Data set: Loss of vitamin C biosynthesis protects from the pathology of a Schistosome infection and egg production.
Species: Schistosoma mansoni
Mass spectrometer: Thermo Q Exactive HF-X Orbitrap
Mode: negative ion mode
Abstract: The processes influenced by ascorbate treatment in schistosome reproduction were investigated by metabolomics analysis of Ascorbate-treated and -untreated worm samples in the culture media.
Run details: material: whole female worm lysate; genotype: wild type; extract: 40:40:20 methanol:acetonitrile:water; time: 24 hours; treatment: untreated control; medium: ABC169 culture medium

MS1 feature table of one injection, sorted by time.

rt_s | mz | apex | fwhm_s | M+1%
320 | 156.994 | 2.2e5 | 10 | -
321 | 171.027 | 2.6e6 | 17 | -
321 | 206.103 | 2.5e6 | 12 | 14
321 | 219.068 | 1.0e6 | 8 | -
321 | 307.035 | 3.6e5 | 6 | -
321 | 261.047 | 2.9e5 | 9 | -
323 | 247.014 | 7.2e5 | 20 | -
323 | 231.036 | 3.8e5 | 16 | -
323 | 277.024 | 3.1e5 | 9 | -
325 | 77.820 | 3.8e5 | 8 | -
326 | 212.060 | 3.2e6 | 9 | -
326 | 115.021 | 2.1e6 | 19 | -
326 | 187.090 | 1.2e6 | 15 | -
326 | 295.061 | 4.8e5 | 6 | -
326 | 185.118 | 2.8e5 | 16 | -
327 | 187.089 | 8.7e5 | 16 | -
327 | 187.001 | 8.3e5 | 15 | -
327 | 222.968 | 6.4e5 | 14 | -
328 | 206.994 | 2.0e6 | 12 | -
328 | 225.391 | 1.3e6 | 10 | -
328 | 199.038 | 6.8e5 | 14 | -
328 | 77.877 | 4.2e5 | 21 | -
328 | 77.832 | 3.7e5 | 20 | -
329 | 187.045 | 2.1e6 | 12 | -
329 | 71.014 | 1.7e6 | 12 | -
329 | 89.246 | 6.0e5 | 20 | -
329 | 88.804 | 5.2e5 | 10 | -
329 | 88.803 | 5.1e5 | 19 | -
329 | 77.854 | 4.2e5 | 18 | -
330 | 96.985 | 1.7e6 | 14 | -
330 | 81.953 | 9.3e5 | 16 | -
330 | 214.947 | 5.6e5 | 12 | -
330 | 88.335 | 5.5e5 | 10 | -
330 | 77.820 | 4.3e5 | 15 | -
330 | 77.888 | 4.0e5 | 10 | -
332 | 228.925 | 2.1e6 | 11 | -
332 | 300.491 | 4.8e5 | 20 | -
332 | 150.039 | 4.5e5 | 19 | -
333 | 111.947 | 2.1e6 | 10 | -
333 | 192.067 | 4.1e5 | 83 | -
